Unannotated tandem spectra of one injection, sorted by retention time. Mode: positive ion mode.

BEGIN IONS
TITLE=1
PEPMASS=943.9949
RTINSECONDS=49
277.1415 10
385.8752 7
464.7698 3
585.7202 8
614.5388 14
736.1786 13
816.2201 8
865.8679 11
891.5606 9
927.6990 4
943.9830 100
END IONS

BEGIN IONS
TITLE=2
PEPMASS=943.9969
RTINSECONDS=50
238.9665 11
325.2712 13
403.1581 13
415.7464 9
451.9858 10
475.8040 10
655.2935 11
721.7283 9
725.1837 11
759.7307 9
808.2894 9
810.8130 12
811.7635 11
943.9922 100
END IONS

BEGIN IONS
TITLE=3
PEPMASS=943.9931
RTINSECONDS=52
374.0410 13
518.7006 12
569.1399 15
571.8094 8
617.6629 13
630.6755 8
656.8227 13
758.6123 8
759.7366 10
866.5430 4
886.8334 11
943.9939 100
END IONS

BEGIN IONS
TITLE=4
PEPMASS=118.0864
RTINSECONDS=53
118.0860 100
118.1226 13
118.5595 3
END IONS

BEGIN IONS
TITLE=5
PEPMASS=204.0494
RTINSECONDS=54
102.0561 4
114.9717 4
126.9566 5
143.9591 5
155.9470 4
163.9359 4
174.1165 3
174.1289 4
176.1375 5
181.9473 5
186.9533 7
187.0199 44
188.0338 4
204.0489 100
END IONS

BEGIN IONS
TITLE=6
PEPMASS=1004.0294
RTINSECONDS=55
193.1217 16
405.9937 6
442.3045 7
528.9243 5
553.3014 8
646.6837 16
729.9676 7
770.6010 7
837.5571 8
904.8428 5
943.8516 7
943.9921 100
945.0037 23
945.9921 20
END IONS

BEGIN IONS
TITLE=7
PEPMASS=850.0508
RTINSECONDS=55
319.9140 7
329.9801 13
349.9160 10
376.9385 8
412.9363 9
572.8810 8
583.9720 10
605.9313 13
675.9673 11
717.8146 10
725.7741 7
742.5433 8
807.9960 100
850.0397 44
END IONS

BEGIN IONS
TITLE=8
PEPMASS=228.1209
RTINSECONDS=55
103.0769 26
159.9643 10
163.9431 22
186.9542 25
205.8660 5
211.1413 10
228.1230 100
END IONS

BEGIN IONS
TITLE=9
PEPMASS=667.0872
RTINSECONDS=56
206.9788 9
227.9315 8
229.9227 7
291.9516 11
332.9315 7
350.0181 8
393.9696 12
447.8727 7
479.0534 7
540.0160 15
572.0026 7
622.0262 100
623.0233 35
633.9693 12
END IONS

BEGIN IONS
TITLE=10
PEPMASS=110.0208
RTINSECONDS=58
87.0043 45
88.0214 28
98.4946 23
98.5107 34
98.7379 4
99.0142 100
END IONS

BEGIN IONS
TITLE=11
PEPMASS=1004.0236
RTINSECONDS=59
228.1163 11
450.9663 2
644.0175 8
684.2344 7
722.9059 5
780.7908 5
813.7975 9
943.9978 100
944.9863 19
985.0712 4
END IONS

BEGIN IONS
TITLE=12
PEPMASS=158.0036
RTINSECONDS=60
95.9722 22
96.9659 22
99.9452 14
106.9910 100
111.0808 18
116.9728 37
121.1081 23
139.1095 14
141.9585 18
158.0041 26
END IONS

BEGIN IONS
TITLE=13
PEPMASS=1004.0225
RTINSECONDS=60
83.0218 17
138.0493 15
291.1863 11
575.0657 9
699.9211 11
734.7630 5
783.6833 6
804.9595 9
901.8005 15
903.8796 8
943.8965 9
943.9955 100
944.9935 47
946.0079 9
END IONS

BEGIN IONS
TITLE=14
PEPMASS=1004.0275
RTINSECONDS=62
83.0213 17
542.7555 7
550.9767 14
593.7775 8
741.7969 9
746.5669 11
821.5428 12
897.9336 16
929.8424 9
943.9848 100
944.0578 11
944.9904 29
946.0003 12
964.6093 9
END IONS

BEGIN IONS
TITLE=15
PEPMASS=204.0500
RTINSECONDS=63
96.9656 7
104.0570 18
105.9333 6
145.9275 11
158.0002 7
168.9793 2
181.9606 10
184.9540 6
186.9653 10
187.0190 44
188.0248 7
204.0494 100
END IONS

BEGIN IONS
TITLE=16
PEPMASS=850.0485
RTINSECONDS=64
389.9361 11
394.8844 10
451.9507 12
456.8280 12
577.9999 9
640.9554 12
675.9631 10
677.0345 11
677.9807 12
775.9421 13
808.0003 100
809.0107 17
817.4172 15
850.0377 39
END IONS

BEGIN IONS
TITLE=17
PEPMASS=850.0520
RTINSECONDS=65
163.0002 18
245.9281 18
245.9532 13
300.9271 12
319.9325 13
478.1721 10
563.0688 16
655.9690 16
656.8628 20
656.9671 11
675.9809 14
722.9169 12
808.0095 100
809.0024 16
END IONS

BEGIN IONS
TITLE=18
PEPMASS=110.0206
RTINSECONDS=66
87.0015 40
98.5124 100
END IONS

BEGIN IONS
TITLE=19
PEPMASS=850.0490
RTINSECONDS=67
382.9432 6
526.0884 14
563.9703 10
668.8098 11
682.0681 9
685.7491 8
714.8897 12
733.2594 7
758.6891 7
798.6733 11
807.8829 8
807.9984 100
808.9740 9
850.0500 34
END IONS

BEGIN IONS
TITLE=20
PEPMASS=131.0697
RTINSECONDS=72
86.0953 38
111.9658 22
113.0552 4
113.9640 50
119.0133 39
131.0694 100
END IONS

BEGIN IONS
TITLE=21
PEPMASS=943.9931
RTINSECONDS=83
656.1533 9
709.4332 8
770.5473 5
943.9816 100
END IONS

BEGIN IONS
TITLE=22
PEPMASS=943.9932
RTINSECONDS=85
474.7131 10
499.8379 13
621.8756 6
628.1735 11
641.0742 17
672.9568 14
785.1243 8
848.8275 7
854.5041 10
869.9672 5
870.7152 11
943.9911 100
END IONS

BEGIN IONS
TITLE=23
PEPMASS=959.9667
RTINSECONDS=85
301.1791 34
439.1119 22
512.7468 24
569.8326 20
615.1906 34
655.7043 22
755.6953 30
794.7609 18
820.7690 29
853.7343 38
922.8193 33
936.3444 16
958.0179 22
959.9792 100
END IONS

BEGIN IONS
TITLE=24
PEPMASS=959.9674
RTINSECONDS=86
274.9224 13
478.7003 11
528.0068 11
546.6225 11
565.9777 14
582.7537 7
723.8190 12
775.7377 12
785.7272 13
815.8567 7
826.9921 17
855.8733 6
958.0056 15
959.9672 100
END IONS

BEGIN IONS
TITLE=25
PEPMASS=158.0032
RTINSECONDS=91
95.9779 23
106.9928 100
121.0937 34
125.0176 21
152.9896 25
158.0018 23
END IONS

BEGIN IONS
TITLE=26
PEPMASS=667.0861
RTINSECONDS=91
246.9820 5
270.9155 6
371.9655 6
455.9839 4
540.0070 11
571.0001 5
592.6552 5
602.0244 8
611.6759 6
619.4745 5
621.9481 4
622.0285 100
623.0405 18
650.2236 5
END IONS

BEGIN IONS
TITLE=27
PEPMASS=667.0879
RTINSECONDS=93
227.9258 5
290.9307 12
323.2116 6
334.9224 6
349.8487 5
393.9595 6
413.1867 5
475.9922 8
518.8290 5
539.9968 9
558.0133 5
622.0260 100
622.2228 6
623.0420 13
END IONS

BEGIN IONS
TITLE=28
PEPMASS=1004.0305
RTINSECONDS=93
173.0517 19
480.1579 17
583.0049 10
654.8536 10
729.0245 14
757.2653 12
863.8668 12
897.8459 8
943.9978 100
944.1172 12
944.9932 23
945.0506 13
945.9811 8
948.5276 4
END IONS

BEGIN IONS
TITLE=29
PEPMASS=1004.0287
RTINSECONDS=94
97.0268 12
191.0644 12
557.7692 6
559.2421 3
806.5894 8
841.9329 6
884.5170 10
943.9907 100
945.0236 7
946.9905 4
958.0086 4
986.0126 10
END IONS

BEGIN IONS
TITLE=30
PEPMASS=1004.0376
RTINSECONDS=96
404.8738 8
459.6714 9
499.8669 13
522.9977 5
558.9023 9
593.9610 5
780.6274 6
791.6460 9
826.9728 8
835.9224 7
943.9130 8
943.9893 100
945.0032 26
946.0275 7
END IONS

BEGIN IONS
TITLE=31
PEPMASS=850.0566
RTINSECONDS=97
164.9548 19
191.9447 16
245.9452 17
275.9262 15
531.0853 16
554.4553 16
554.8628 17
564.9317 22
570.0034 15
675.9874 28
803.0518 19
807.8724 23
808.0015 100
809.0182 26
END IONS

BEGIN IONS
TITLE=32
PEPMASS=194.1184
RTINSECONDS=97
135.0403 18
156.9438 29
194.1190 100
END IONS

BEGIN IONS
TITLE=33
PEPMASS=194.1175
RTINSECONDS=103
125.9634 21
135.0397 26
141.9601 29
174.9565 26
194.1142 100
END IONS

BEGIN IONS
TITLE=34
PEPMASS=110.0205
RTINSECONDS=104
89.5059 21
98.5129 100
99.5105 8
99.7246 5
110.0224 53
END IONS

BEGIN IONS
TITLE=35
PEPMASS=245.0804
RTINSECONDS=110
104.0635 16
181.1119 14
183.0979 12
186.9983 4
187.0228 47
195.1011 12
202.1079 16
204.0518 100
205.0590 17
206.0409 17
232.9480 3
END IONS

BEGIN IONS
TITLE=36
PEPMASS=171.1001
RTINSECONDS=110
143.0376 13
150.0129 15
171.1010 100
END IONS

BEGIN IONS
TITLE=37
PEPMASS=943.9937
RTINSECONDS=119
173.0807 7
212.0349 7
230.1242 11
457.7643 6
460.0287 4
644.0167 4
670.0825 8
782.0222 10
807.8915 4
842.6016 9
854.6175 7
884.6447 7
941.0893 13
944.0068 100
END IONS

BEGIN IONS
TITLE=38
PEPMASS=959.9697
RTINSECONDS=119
411.8311 10
512.7344 13
601.9167 13
613.6511 14
616.5542 15
664.9595 11
683.9973 10
699.7574 11
703.9996 23
711.0598 11
848.3866 16
922.0574 14
941.5134 13
959.9670 100
END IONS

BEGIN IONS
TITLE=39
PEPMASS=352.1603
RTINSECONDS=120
107.0453 21
149.1151 51
183.0654 25
187.0222 98
188.0264 14
204.0477 100
205.0577 31
208.0019 22
252.0650 10
287.0460 29
288.2079 20
311.8308 5
330.1586 27
END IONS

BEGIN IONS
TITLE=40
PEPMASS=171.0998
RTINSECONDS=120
130.0059 11
146.9593 8
148.9719 8
155.1087 16
171.0992 100
END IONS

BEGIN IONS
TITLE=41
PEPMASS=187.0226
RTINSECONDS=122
77.0073 12
103.0537 16
104.0642 58
113.0787 12
120.0598 26
144.9929 13
145.1049 16
148.9737 11
163.1515 16
166.9532 14
169.0873 10
171.1003 13
181.1287 14
187.0245 100
END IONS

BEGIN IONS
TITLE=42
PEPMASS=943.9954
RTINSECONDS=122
235.0887 17
418.0488 5
478.0592 15
600.9964 7
604.8754 4
627.7138 12
684.9971 10
710.4288 8
720.7172 12
727.3625 8
849.9236 9
870.5225 6
889.9650 10
943.9974 100
END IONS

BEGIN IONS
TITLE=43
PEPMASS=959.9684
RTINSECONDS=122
650.9601 4
666.8953 11
680.0037 18
695.0573 17
782.6135 23
811.8719 28
949.9711 30
958.0114 30
959.9611 100
END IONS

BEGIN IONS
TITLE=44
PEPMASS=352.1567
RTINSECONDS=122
149.1144 16
151.0950 32
187.0175 22
204.0476 100
204.1194 24
206.7706 4
234.0083 13
245.0652 18
264.0319 30
291.1285 16
295.1914 25
306.8384 13
320.1533 18
335.2561 11
END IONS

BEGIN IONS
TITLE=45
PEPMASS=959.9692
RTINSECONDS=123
208.0969 15
226.1024 5
458.5179 23
708.9760 13
729.6467 12
738.3716 15
870.9973 13
871.0779 5
903.1614 10
941.7759 14
957.9564 13
959.9742 100
END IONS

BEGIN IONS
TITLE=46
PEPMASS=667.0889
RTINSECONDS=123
227.8949 16
243.9953 10
249.9655 11
254.1226 11
329.9597 15
376.9876 8
390.8174 13
414.8642 13
480.2168 11
486.0197 9
520.9377 7
540.0204 11
622.0367 100
623.0223 29
END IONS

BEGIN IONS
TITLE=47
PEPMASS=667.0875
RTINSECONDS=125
212.0362 11
227.9275 9
249.9813 9
250.9111 7
349.9602 8
363.0237 7
397.8415 13
412.2735 9
457.9660 7
540.0040 14
559.0215 9
621.3981 7
622.0275 100
623.0451 31
END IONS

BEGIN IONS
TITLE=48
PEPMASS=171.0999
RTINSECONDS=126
131.0691 8
165.9758 10
171.0966 100
END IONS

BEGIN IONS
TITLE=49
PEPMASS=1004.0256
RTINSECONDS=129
226.0951 10
294.8282 45
545.2064 10
545.8401 10
724.5179 10
751.7446 12
812.1584 14
858.0358 9
873.6244 11
922.7568 13
943.8688 14
943.9975 100
945.0070 28
945.3604 14
END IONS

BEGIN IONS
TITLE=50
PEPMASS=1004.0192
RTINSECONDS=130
393.1511 10
629.6497 17
634.9371 13
644.0274 11
757.7047 11
856.6729 12
893.1558 19
923.3100 10
929.8629 14
943.9948 100
944.2992 21
944.9730 38
945.9802 10
950.4707 11
END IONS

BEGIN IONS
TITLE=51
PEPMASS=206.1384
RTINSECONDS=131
147.9270 9
177.0514 45
183.0074 41
188.0289 25
189.0147 16
190.0311 28
198.0495 7
206.1421 100
END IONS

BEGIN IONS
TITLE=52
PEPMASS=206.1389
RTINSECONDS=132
76.0724 16
187.0601 12
188.1279 19
206.1363 100
END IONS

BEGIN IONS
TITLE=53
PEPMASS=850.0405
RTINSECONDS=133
230.9827 15
287.9991 15
322.9974 19
359.9526 17
492.8929 20
504.9550 19
655.9981 22
675.9760 19
738.9448 19
795.1528 17
807.9265 17
807.9987 100
808.9735 14
850.0426 25
END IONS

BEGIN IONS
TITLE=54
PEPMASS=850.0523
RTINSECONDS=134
228.9184 21
284.1104 17
421.3944 21
434.9397 15
484.1516 18
528.7297 22
534.9224 24
537.0453 15
543.9570 26
568.8511 15
808.0006 100
808.9908 34
809.0303 21
813.3364 15
END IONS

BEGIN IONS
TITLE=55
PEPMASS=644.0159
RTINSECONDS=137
153.0499 7
283.2083 22
287.9516 12
328.1949 13
339.1371 18
354.0363 12
370.8180 17
437.0663 4
460.9130 17
492.9507 9
531.8151 13
554.8438 12
610.7972 10
644.0131 100
END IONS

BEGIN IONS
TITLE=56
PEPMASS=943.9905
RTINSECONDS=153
125.0249 16
439.8446 4
486.8143 8
528.8354 10
553.9020 17
571.9523 11
705.6793 8
707.0018 10
718.9657 9
757.0289 7
791.2682 8
838.5522 6
940.9105 20
943.9915 100
END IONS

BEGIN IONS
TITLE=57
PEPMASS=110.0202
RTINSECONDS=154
89.5081 44
98.5117 100
99.0181 15
110.0175 4
END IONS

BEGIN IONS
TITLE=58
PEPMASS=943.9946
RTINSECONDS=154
172.9978 11
379.0164 15
467.8953 10
488.9441 10
507.8859 11
613.8181 16
680.0386 10
681.9320 7
706.6175 8
768.7625 22
796.9624 14
867.9479 15
870.9007 18
943.9852 100
END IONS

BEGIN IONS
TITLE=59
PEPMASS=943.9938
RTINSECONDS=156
322.9398 27
480.9009 20
540.0984 12
552.8829 13
625.7910 13
694.8954 8
774.0154 23
853.3125 36
855.7645 11
943.9987 100
END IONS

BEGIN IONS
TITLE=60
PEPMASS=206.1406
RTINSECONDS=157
114.9683 7
118.9401 8
128.9510 9
170.1195 9
175.1192 10
182.9501 9
188.0676 15
188.1307 21
206.1372 100
END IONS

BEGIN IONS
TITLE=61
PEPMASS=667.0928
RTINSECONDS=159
178.0487 11
268.9033 11
274.9340 23
281.0931 8
290.9259 8
334.9409 10
393.9639 14
412.0018 10
416.9553 10
444.9958 11
507.0049 9
540.0180 8
622.0307 100
623.0374 8
END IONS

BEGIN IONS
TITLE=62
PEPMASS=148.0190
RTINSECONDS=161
108.9583 26
130.0071 100
130.1627 4
END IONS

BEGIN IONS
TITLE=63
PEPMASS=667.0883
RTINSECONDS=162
269.9365 14
290.9220 14
292.9552 9
306.9494 13
318.8667 10
325.1667 9
326.1361 10
368.0235 9
373.9698 15
390.2377 11
475.9860 12
477.9848 9
621.6926 8
622.0316 100
END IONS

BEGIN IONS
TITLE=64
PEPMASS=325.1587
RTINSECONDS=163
85.1032 100
206.0058 82
223.1047 72
239.1149 85
249.2672 98
263.0599 49
269.2378 69
285.0593 14
285.2845 64
290.1965 57
308.1506 73
END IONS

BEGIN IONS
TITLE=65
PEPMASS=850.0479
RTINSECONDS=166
292.0670 10
328.9605 11
411.9431 10
439.9464 15
494.9337 11
523.9615 12
625.1280 10
657.9573 10
675.9771 10
676.1168 20
752.1024 12
807.9995 100
808.9708 15
850.0468 49
END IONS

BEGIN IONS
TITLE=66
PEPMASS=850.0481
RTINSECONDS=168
182.9677 25
228.1208 37
259.9468 18
324.9342 22
326.1649 17
391.9389 21
501.9923 20
655.9753 27
675.9760 47
807.9893 100
808.2253 23
810.9967 20
830.9988 17
850.0528 44
END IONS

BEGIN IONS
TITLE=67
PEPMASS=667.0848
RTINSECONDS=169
320.0339 8
325.1440 8
418.9747 6
428.9687 16
455.9901 15
475.0544 7
540.0115 14
597.7277 6
605.8685 8
622.0256 100
622.9694 8
623.0236 10
624.0499 10
645.2373 8
END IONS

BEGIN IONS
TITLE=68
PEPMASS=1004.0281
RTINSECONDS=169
437.2018 25
512.3043 11
550.9542 22
710.9392 20
726.9894 25
820.9019 13
821.9523 13
826.2535 22
847.3824 23
906.8282 27
908.8152 33
943.9991 100
945.0041 23
1002.2480 22
END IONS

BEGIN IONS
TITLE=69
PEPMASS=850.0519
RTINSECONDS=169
115.0268 23
276.9760 14
501.6537 16
543.9803 19
566.9473 15
570.7498 15
608.0309 15
675.9878 12
676.9690 17
677.9968 14
785.6600 19
807.9996 100
808.1008 23
808.9971 18
END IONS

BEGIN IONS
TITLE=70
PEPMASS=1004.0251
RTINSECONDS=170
84.0670 31
267.1320 32
498.9848 14
590.2673 23
623.0906 19
643.0027 23
657.8392 8
748.9893 17
771.0169 30
922.0237 12
943.9881 100
945.0069 35
946.6512 9
963.8959 19
END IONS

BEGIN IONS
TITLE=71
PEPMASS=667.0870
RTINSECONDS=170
211.9027 8
255.0181 6
261.1149 9
288.9391 11
289.9449 8
336.9429 7
366.8008 9
440.0450 8
441.2090 6
455.9781 8
465.3344 7
509.2908 11
622.0301 100
623.0365 6
END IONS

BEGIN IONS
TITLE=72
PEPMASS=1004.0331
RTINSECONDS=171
248.9240 13
523.4467 11
537.2045 10
586.9128 7
590.6594 12
808.6974 8
854.2022 9
854.8429 10
866.7091 9
931.4319 8
943.9926 100
944.1834 13
944.9883 21
948.0101 7
END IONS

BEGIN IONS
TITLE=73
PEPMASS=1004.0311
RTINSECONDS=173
181.0921 19
366.9884 9
533.2472 9
566.0234 9
621.0921 17
635.1304 10
636.9695 14
748.9490 12
817.8384 14
820.5347 10
922.7706 12
943.9896 100
944.9914 18
945.0157 23
END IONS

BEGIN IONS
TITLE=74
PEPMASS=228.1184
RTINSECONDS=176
95.0869 36
181.9533 20
187.0966 28
221.9932 28
228.1214 100
END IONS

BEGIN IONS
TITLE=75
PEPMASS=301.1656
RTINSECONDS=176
163.0732 100
164.0671 14
165.0891 22
177.0872 11
185.9601 11
188.8334 22
195.0987 56
196.0975 15
231.8990 13
239.1288 17
241.1451 33
254.0643 18
271.2408 3
END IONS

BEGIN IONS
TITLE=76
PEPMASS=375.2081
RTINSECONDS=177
163.0746 100
165.0836 31
166.0847 18
177.0864 42
195.0955 38
207.0985 28
267.1313 51
279.1335 16
283.1519 38
285.1425 51
311.1561 53
314.1667 38
343.1814 85
361.1868 33
END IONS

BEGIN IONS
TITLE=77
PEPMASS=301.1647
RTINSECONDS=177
99.1154 20
163.0716 100
164.0722 14
165.0636 19
165.0826 12
189.0001 25
195.0999 56
203.1195 18
207.0967 32
225.1069 65
226.1099 16
239.1229 34
271.1525 22
296.8887 16
END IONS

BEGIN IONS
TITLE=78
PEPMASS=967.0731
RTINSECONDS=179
229.9251 4
249.1125 3
320.9169 6
341.8873 2
433.9368 4
561.6329 3
596.8992 3
677.9719 5
678.9705 2
705.0444 3
789.9905 11
922.0087 100
923.0111 19
924.0204 2
END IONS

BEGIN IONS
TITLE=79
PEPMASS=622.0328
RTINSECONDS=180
190.9727 3
204.9756 3
287.9467 3
290.0026 3
311.9540 3
331.9488 3
333.9583 4
351.9609 4
353.9506 3
393.9712 6
402.0498 3
540.0020 11
541.0065 3
622.0289 100
END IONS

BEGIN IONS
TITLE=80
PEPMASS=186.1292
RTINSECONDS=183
89.0387 31
121.1002 50
124.9670 23
125.9852 37
131.9746 42
145.1063 48
146.0994 46
162.1051 46
163.1133 100
168.1046 29
168.9152 36
END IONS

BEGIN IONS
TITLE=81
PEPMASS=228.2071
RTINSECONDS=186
111.0452 100
111.1146 85
118.9402 49
178.9161 54
195.0674 66
195.1377 89
204.9665 62
END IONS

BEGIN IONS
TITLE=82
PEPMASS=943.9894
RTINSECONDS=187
277.2046 49
400.9956 50
453.0176 92
556.0814 76
571.4348 100
586.0292 69
676.9951 52
698.8270 83
761.2252 62
798.7726 39
806.6377 67
810.6078 38
850.8974 64
888.7796 45
END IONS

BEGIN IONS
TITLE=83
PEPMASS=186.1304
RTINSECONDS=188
102.0874 29
127.1048 7
134.8824 16
145.1043 49
163.1141 100
163.1822 30
164.1200 35
165.1188 22
END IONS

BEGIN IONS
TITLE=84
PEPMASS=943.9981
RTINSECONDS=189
294.9892 11
351.1207 12
472.8486 20
479.7636 14
539.9429 16
574.6420 12
597.1470 14
632.8427 12
669.7296 11
729.9496 17
810.8141 10
936.6508 11
944.0013 100
END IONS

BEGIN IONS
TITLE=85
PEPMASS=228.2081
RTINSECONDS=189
88.9831 87
123.1137 72
193.1569 91
210.1472 100
END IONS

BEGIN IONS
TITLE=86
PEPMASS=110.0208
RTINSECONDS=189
89.5058 17
98.5129 100
99.9485 19
110.0184 4
END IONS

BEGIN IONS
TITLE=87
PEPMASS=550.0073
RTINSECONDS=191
177.1275 24
299.0591 23
408.4830 30
434.9934 22
437.9269 37
443.9707 31
453.9415 26
471.0585 22
509.4772 27
526.9911 100
527.0436 27
527.4808 26
538.4979 30
538.5245 26
END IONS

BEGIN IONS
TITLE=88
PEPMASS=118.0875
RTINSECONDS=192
100.0387 14
118.0854 100
END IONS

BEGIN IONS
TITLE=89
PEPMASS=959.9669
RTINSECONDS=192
202.0438 23
228.1194 20
363.7212 23
378.8719 31
436.9809 21
448.0691 23
661.0131 21
706.7708 29
847.8218 7
884.9819 18
921.9950 17
958.0150 20
959.9705 100
END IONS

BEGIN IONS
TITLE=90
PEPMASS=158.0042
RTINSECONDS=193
106.9918 100
116.9753 54
122.0054 33
125.0006 65
143.0102 37
158.0011 15
END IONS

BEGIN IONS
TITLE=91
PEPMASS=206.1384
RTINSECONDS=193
76.0699 14
135.9489 17
145.9380 18
148.1196 4
170.1200 5
186.9657 13
188.1324 14
206.1404 100
END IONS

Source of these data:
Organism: Homo sapiens
Acquired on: maXis
Extract: methanol-water (4:1)
Method: C18 reverse phase, ESI positive, maXis
Material: saliva
Dentition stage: Primary
Clinical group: healthy, caries free
Dataset: Children Saliva
Tags: Saliva Childhood Caries Health
